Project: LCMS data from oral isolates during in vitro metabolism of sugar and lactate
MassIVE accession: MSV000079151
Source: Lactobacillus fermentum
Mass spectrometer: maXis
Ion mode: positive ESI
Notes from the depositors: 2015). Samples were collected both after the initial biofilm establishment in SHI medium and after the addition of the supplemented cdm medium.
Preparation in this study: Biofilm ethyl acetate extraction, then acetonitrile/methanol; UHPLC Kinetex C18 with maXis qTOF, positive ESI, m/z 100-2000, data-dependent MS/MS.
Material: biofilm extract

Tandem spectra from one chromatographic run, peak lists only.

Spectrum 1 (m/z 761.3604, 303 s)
Product m/z | RA
280.976 | 0.09
308.930 | 0.09
452.829 | 0.07
555.402 | 0.08
571.691 | 0.08
586.244 | 0.08
622.032 | 0.11
689.292 | 0.08
733.362 | 0.10
761.361 | 1.00

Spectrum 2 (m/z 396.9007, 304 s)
Product m/z | RA
130.998 | 0.65
136.075 | 0.50
144.076 | 0.54
247.923 | 0.80
257.917 | 0.65
284.033 | 0.55
318.013 | 0.59
335.977 | 0.59
357.993 | 0.52
396.903 | 1.00

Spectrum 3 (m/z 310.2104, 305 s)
Product m/z | RA
100.995 | 0.17
116.080 | 0.19
156.970 | 0.15
250.064 | 0.13
250.179 | 1.00
251.178 | 0.29
256.070 | 0.13
263.060 | 0.13
265.100 | 0.15
266.116 | 0.15

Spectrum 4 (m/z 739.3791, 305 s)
Product m/z | RA
115.034 | 0.25
184.118 | 0.15
245.123 | 0.12
342.176 | 0.15
463.012 | 0.12
549.564 | 0.13
570.507 | 0.13
644.008 | 1.00
645.006 | 0.34
646.013 | 0.15

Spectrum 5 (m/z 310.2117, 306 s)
Product m/z | RA
122.025 | 0.21
130.999 | 0.23
140.036 | 0.30
151.050 | 0.65
170.004 | 0.19
179.045 | 1.00
180.048 | 0.18
221.034 | 0.22
250.176 | 0.25
310.208 | 0.20

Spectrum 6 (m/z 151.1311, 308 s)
Product m/z | RA
110.009 | 0.08
120.084 | 0.07
122.099 | 0.07
132.002 | 0.14
133.067 | 0.10
134.096 | 0.65
134.899 | 0.07
135.104 | 1.00
136.108 | 0.19
151.132 | 0.36

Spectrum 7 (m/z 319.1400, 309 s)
Product m/z | RA
160.049 | 0.34
178.062 | 0.44
188.045 | 0.17
189.048 | 0.12
205.069 | 0.21
206.056 | 0.13
207.061 | 0.18
235.024 | 0.13
273.133 | 1.00
319.138 | 0.49

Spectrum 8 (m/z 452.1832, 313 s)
Product m/z | RA
107.051 | 0.12
130.998 | 0.15
140.142 | 0.18
209.043 | 0.13
225.064 | 0.17
232.094 | 0.12
297.127 | 0.11
326.085 | 0.13
339.094 | 0.21
452.183 | 1.00

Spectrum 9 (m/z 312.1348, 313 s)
Product m/z | RA
119.066 | 0.19
130.999 | 0.31
157.068 | 0.17
168.081 | 0.19
195.098 | 0.22
221.032 | 0.23
222.100 | 0.23
227.093 | 0.22
295.108 | 0.35
312.133 | 1.00

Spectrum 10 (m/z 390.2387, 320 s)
Product m/z | RA
120.082 | 0.29
120.976 | 0.31
130.064 | 0.34
132.083 | 0.50
133.067 | 0.27
184.074 | 0.34
188.143 | 1.00
189.143 | 0.23
277.154 | 0.69
349.003 | 0.37

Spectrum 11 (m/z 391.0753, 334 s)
Product m/z | RA
166.983 | 0.33
167.989 | 0.12
243.077 | 0.16
248.067 | 0.18
249.073 | 0.20
255.072 | 0.15
258.074 | 0.09
269.082 | 0.09
278.076 | 0.20
391.076 | 1.00

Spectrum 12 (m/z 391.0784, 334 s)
Product m/z | RA
166.985 | 0.25
167.992 | 0.10
240.044 | 0.14
241.058 | 0.14
248.068 | 0.20
249.073 | 0.14
255.075 | 0.10
269.072 | 0.11
278.078 | 0.13
391.076 | 1.00

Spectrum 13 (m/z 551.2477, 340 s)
Product m/z | RA
120.089 | 0.13
214.091 | 0.11
383.953 | 0.12
390.096 | 0.14
420.156 | 0.16
422.128 | 0.12
438.165 | 0.17
456.474 | 0.12
533.234 | 0.18
551.246 | 1.00

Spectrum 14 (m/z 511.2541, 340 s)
Product m/z | RA
130.066 | 0.47
212.075 | 0.18
227.117 | 1.00
229.155 | 0.38
231.163 | 0.16
255.111 | 0.93
256.116 | 0.20
283.107 | 0.47
284.113 | 0.30
380.162 | 0.19

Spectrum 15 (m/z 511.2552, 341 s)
Product m/z | RA
130.065 | 0.52
227.117 | 0.89
228.121 | 0.52
255.112 | 1.00
256.118 | 0.38
283.107 | 0.79
284.112 | 0.32
380.158 | 0.25
444.919 | 0.20
451.170 | 0.19

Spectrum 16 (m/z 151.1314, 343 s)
Product m/z | RA
107.071 | 0.05
120.026 | 0.04
120.080 | 0.14
134.096 | 0.25
135.104 | 1.00
136.108 | 0.13
151.132 | 0.15

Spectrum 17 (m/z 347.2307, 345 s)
Product m/z | RA
171.958 | 0.08
176.154 | 0.08
220.960 | 0.09
257.933 | 0.08
259.156 | 0.11
283.048 | 0.09
287.994 | 0.09
291.110 | 0.08
329.772 | 0.08
347.230 | 1.00

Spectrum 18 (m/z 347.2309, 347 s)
Product m/z | RA
112.996 | 0.11
166.031 | 0.12
167.020 | 0.13
196.996 | 0.12
226.050 | 0.11
237.082 | 0.18
239.242 | 0.11
255.987 | 0.12
265.043 | 0.11
347.230 | 1.00

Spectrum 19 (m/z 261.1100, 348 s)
Product m/z | RA
158.056 | 0.07
186.091 | 0.12
201.099 | 0.08
205.037 | 0.07
217.160 | 0.07
224.056 | 0.07
238.946 | 0.08
239.045 | 0.08
259.146 | 0.14
261.111 | 1.00

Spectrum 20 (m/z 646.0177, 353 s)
Product m/z | RA
422.151 | 0.05
466.951 | 0.05
644.009 | 1.00
646.010 | 0.05

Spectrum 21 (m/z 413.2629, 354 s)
Product m/z | RA
165.976 | 0.12
166.988 | 0.19
167.989 | 0.19
240.062 | 0.12
248.066 | 0.39
255.073 | 0.15
278.083 | 0.14
391.076 | 1.00
392.077 | 0.26
400.084 | 0.43

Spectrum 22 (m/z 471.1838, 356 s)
Product m/z | RA
132.086 | 0.10
170.011 | 0.09
195.061 | 0.10
219.981 | 0.08
253.142 | 0.09
261.106 | 0.10
299.112 | 0.15
328.151 | 0.09
469.256 | 0.08
471.183 | 1.00

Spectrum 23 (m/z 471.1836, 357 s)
Product m/z | RA
195.060 | 0.17
196.066 | 0.13
214.036 | 0.13
261.113 | 0.12
281.104 | 0.16
289.970 | 0.14
367.142 | 0.18
397.128 | 0.14
434.163 | 0.13
471.183 | 1.00

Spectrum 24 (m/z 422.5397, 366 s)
Product m/z | RA
131.000 | 0.74
259.015 | 0.53
275.148 | 0.54
318.997 | 0.59
323.141 | 0.57
331.219 | 0.71
331.951 | 0.62
343.224 | 0.55
377.015 | 1.00
378.037 | 0.72

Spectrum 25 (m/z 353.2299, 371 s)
Product m/z | RA
101.059 | 0.06
133.069 | 0.06
168.972 | 0.08
181.994 | 0.06
197.012 | 0.08
205.037 | 0.07
333.141 | 0.07
347.996 | 0.06
351.044 | 0.12
353.229 | 1.00

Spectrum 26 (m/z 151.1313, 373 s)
Product m/z | RA
91.052 | 0.05
103.053 | 0.04
105.071 | 0.05
120.082 | 0.17
121.024 | 0.05
132.006 | 0.05
134.098 | 0.46
135.104 | 1.00
136.106 | 0.11
151.132 | 0.33

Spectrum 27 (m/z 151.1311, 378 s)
Product m/z | RA
94.062 | 0.05
109.101 | 0.05
110.974 | 0.05
120.081 | 0.11
134.097 | 0.44
135.104 | 1.00
136.108 | 0.12
148.110 | 0.05
149.119 | 0.05
151.131 | 0.36

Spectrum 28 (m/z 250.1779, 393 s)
Product m/z | RA
137.024 | 0.13
137.068 | 0.15
149.058 | 0.16
149.114 | 0.13
166.936 | 0.14
170.092 | 0.14
199.093 | 0.14
206.001 | 0.15
207.100 | 0.13
250.177 | 1.00

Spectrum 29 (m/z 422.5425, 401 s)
Product m/z | RA
149.010 | 0.40
176.059 | 0.37
191.118 | 0.34
264.052 | 0.33
278.991 | 0.33
359.107 | 0.34
364.170 | 0.39
377.018 | 1.00
379.956 | 0.42
397.054 | 0.34

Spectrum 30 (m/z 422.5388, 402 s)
Product m/z | RA
223.062 | 0.37
268.028 | 0.37
278.081 | 0.43
281.107 | 0.39
294.967 | 0.39
337.270 | 0.39
377.021 | 1.00
377.194 | 0.47
385.761 | 0.37
421.019 | 0.44

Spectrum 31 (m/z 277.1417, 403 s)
Product m/z | RA
127.116 | 0.12
141.068 | 0.12
145.016 | 0.12
158.971 | 0.14
167.994 | 0.19
171.968 | 0.12
201.041 | 0.24
239.112 | 0.13
243.018 | 0.13
277.141 | 1.00

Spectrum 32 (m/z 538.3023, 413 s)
Product m/z | RA
165.101 | 0.11
169.076 | 0.42
170.082 | 0.21
181.096 | 0.22
330.133 | 0.11
367.005 | 0.11
367.230 | 0.11
395.226 | 1.00
396.227 | 0.14
538.300 | 0.36

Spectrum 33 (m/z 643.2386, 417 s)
Product m/z | RA
178.047 | 0.35
269.132 | 0.66
270.106 | 0.34
271.109 | 0.82
272.112 | 0.26
287.141 | 1.00
288.140 | 0.52
314.033 | 0.19
331.128 | 0.33
643.236 | 0.80

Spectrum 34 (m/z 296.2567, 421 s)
Product m/z | RA
141.984 | 0.11
148.966 | 0.12
153.129 | 0.20
156.064 | 0.11
220.960 | 0.11
243.061 | 0.11
253.995 | 0.12
277.219 | 0.13
282.050 | 0.14
296.252 | 1.00

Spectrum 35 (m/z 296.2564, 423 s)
Product m/z | RA
121.009 | 0.04
138.133 | 0.05
193.154 | 0.04
219.053 | 0.05
223.032 | 0.06
237.021 | 0.04
243.201 | 0.04
293.062 | 0.04
294.123 | 0.05
296.254 | 1.00

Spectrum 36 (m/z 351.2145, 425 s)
Product m/z | RA
128.899 | 0.08
129.073 | 0.06
135.083 | 0.08
195.991 | 0.07
240.005 | 0.07
240.113 | 0.07
280.029 | 0.07
349.182 | 0.07
349.294 | 0.06
351.213 | 1.00

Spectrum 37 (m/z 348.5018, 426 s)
Product m/z | RA
130.065 | 0.68
145.102 | 0.70
183.986 | 0.86
240.008 | 0.75
254.131 | 0.84
288.877 | 0.80
296.119 | 0.81
307.260 | 1.00
331.146 | 0.75
331.987 | 0.67

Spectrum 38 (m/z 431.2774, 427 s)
Product m/z | RA
193.988 | 0.10
221.030 | 0.09
294.160 | 0.09
355.987 | 0.09
409.139 | 0.10
410.135 | 0.57
411.129 | 0.19
419.138 | 0.23
420.136 | 0.13
431.272 | 1.00

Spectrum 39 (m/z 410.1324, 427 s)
Product m/z | RA
183.107 | 0.13
183.158 | 0.17
206.968 | 0.13
225.046 | 0.13
270.153 | 0.13
299.082 | 0.12
316.996 | 0.15
341.217 | 0.13
400.078 | 0.12
410.130 | 1.00

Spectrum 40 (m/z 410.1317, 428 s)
Product m/z | RA
116.059 | 0.11
182.107 | 0.14
253.076 | 0.11
308.063 | 0.12
330.108 | 0.12
341.224 | 0.12
362.274 | 0.12
392.064 | 0.12
401.889 | 0.12
410.131 | 1.00

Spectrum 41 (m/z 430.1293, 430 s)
Product m/z | RA
172.117 | 0.06
257.017 | 0.06
313.194 | 0.06
390.001 | 0.07
410.131 | 1.00
410.227 | 0.07
411.133 | 0.21
418.141 | 0.10
419.135 | 0.37
420.156 | 0.07

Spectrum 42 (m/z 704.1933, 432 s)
Product m/z | RA
184.074 | 0.13
235.128 | 0.14
387.161 | 0.13
464.954 | 0.16
494.199 | 0.16
513.419 | 0.14
630.204 | 0.15
632.173 | 0.28
644.010 | 1.00
687.303 | 0.15

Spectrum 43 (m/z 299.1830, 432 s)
Product m/z | RA
126.968 | 0.10
163.082 | 0.11
167.148 | 0.13
247.243 | 0.20
248.010 | 0.12
256.127 | 0.11
257.250 | 0.20
262.995 | 0.11
276.269 | 0.11
299.183 | 1.00

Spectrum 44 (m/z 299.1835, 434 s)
Product m/z | RA
109.097 | 0.14
149.014 | 0.15
183.085 | 0.14
243.058 | 0.14
250.020 | 0.13
257.245 | 0.13
283.101 | 0.13
283.177 | 0.16
287.171 | 0.13
299.180 | 1.00

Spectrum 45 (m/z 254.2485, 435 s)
Product m/z | RA
48.956 | 0.10
100.078 | 0.13
130.054 | 0.12
135.987 | 0.10
170.975 | 0.10
172.948 | 0.12
191.184 | 0.11
193.997 | 0.13
220.974 | 0.10
254.246 | 1.00

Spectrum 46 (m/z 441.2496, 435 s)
Product m/z | RA
156.089 | 0.12
169.075 | 0.23
170.085 | 0.28
183.096 | 0.17
238.992 | 0.12
239.152 | 0.17
298.176 | 1.00
299.178 | 0.31
410.138 | 0.13
441.244 | 0.31

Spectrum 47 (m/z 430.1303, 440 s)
Product m/z | RA
116.054 | 0.11
255.011 | 0.05
260.198 | 0.05
328.014 | 0.06
376.166 | 0.05
410.131 | 1.00
410.215 | 0.05
411.134 | 0.15
419.137 | 0.17
420.144 | 0.05

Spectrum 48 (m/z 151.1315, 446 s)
Product m/z | RA
105.057 | 0.05
118.061 | 0.04
120.078 | 0.08
132.005 | 0.05
134.097 | 0.33
135.104 | 1.00
136.108 | 0.11
151.130 | 0.20

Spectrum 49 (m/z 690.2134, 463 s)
Product m/z | RA
524.190 | 0.12
557.152 | 0.23
559.150 | 0.11
616.173 | 0.24
617.176 | 0.11
619.168 | 0.10
647.171 | 0.13
672.212 | 0.13
688.217 | 0.12
690.210 | 1.00

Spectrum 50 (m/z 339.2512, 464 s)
Product m/z | RA
115.040 | 0.04
179.143 | 0.04
240.018 | 0.05
256.915 | 0.04
273.191 | 0.04
337.098 | 0.07
337.170 | 0.04
337.232 | 0.08
337.268 | 0.14
339.251 | 1.00

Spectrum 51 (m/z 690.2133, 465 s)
Product m/z | RA
352.959 | 0.12
555.141 | 0.13
557.162 | 0.26
615.160 | 0.15
621.159 | 0.20
631.184 | 0.19
649.200 | 0.11
674.137 | 0.11
688.231 | 0.21
690.212 | 1.00

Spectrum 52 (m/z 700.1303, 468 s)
Product m/z | RA
557.166 | 0.25
616.180 | 0.44
617.169 | 0.39
644.008 | 0.24
654.133 | 0.27
660.121 | 0.39
672.132 | 0.89
673.131 | 0.52
690.146 | 0.51
700.126 | 1.00

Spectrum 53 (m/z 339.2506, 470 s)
Product m/z | RA
158.931 | 0.07
209.115 | 0.07
257.116 | 0.07
299.093 | 0.06
301.224 | 0.06
319.225 | 0.06
322.315 | 0.07
337.103 | 0.13
337.236 | 0.12
339.250 | 1.00

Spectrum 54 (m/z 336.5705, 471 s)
Product m/z | RA
181.053 | 0.83
185.130 | 0.85
210.052 | 0.87
211.094 | 1.00
247.124 | 0.87
255.023 | 0.96
264.268 | 0.81
280.086 | 0.85
285.074 | 0.91
321.095 | 0.87

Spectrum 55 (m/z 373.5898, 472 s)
Product m/z | RA
131.000 | 0.37
234.049 | 0.38
313.959 | 0.37
320.681 | 0.43
329.049 | 0.38
346.074 | 1.00
348.001 | 0.41
349.000 | 0.37
353.962 | 0.37
365.083 | 0.38

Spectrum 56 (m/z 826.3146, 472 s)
Product m/z | RA
555.149 | 0.10
557.158 | 0.13
572.125 | 0.09
615.183 | 0.10
616.176 | 1.00
617.176 | 0.79
663.123 | 0.09
677.923 | 0.09
725.056 | 0.09
734.146 | 0.10

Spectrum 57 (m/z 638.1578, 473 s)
Product m/z | RA
430.430 | 0.16
497.402 | 0.16
616.170 | 0.86
617.181 | 0.55
618.183 | 0.16
635.151 | 1.00
635.652 | 0.69
636.147 | 0.92
636.652 | 0.25
638.156 | 0.34

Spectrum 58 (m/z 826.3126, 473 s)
Product m/z | RA
410.182 | 0.07
557.159 | 0.15
614.183 | 0.13
616.026 | 0.07
616.174 | 1.00
617.180 | 0.54
618.180 | 0.11
663.148 | 0.09
767.142 | 0.07
824.517 | 0.08

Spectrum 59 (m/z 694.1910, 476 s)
Product m/z | RA
257.234 | 0.09
278.210 | 0.08
557.158 | 0.17
577.124 | 0.09
614.174 | 0.15
616.173 | 1.00
617.175 | 0.42
618.168 | 0.16
633.155 | 0.08
652.124 | 0.08

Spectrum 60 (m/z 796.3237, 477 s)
Product m/z | RA
177.079 | 0.11
556.631 | 0.10
557.164 | 0.15
614.172 | 0.13
616.177 | 1.00
617.179 | 0.40
618.180 | 0.15
635.651 | 0.09
637.178 | 0.12
672.130 | 0.20
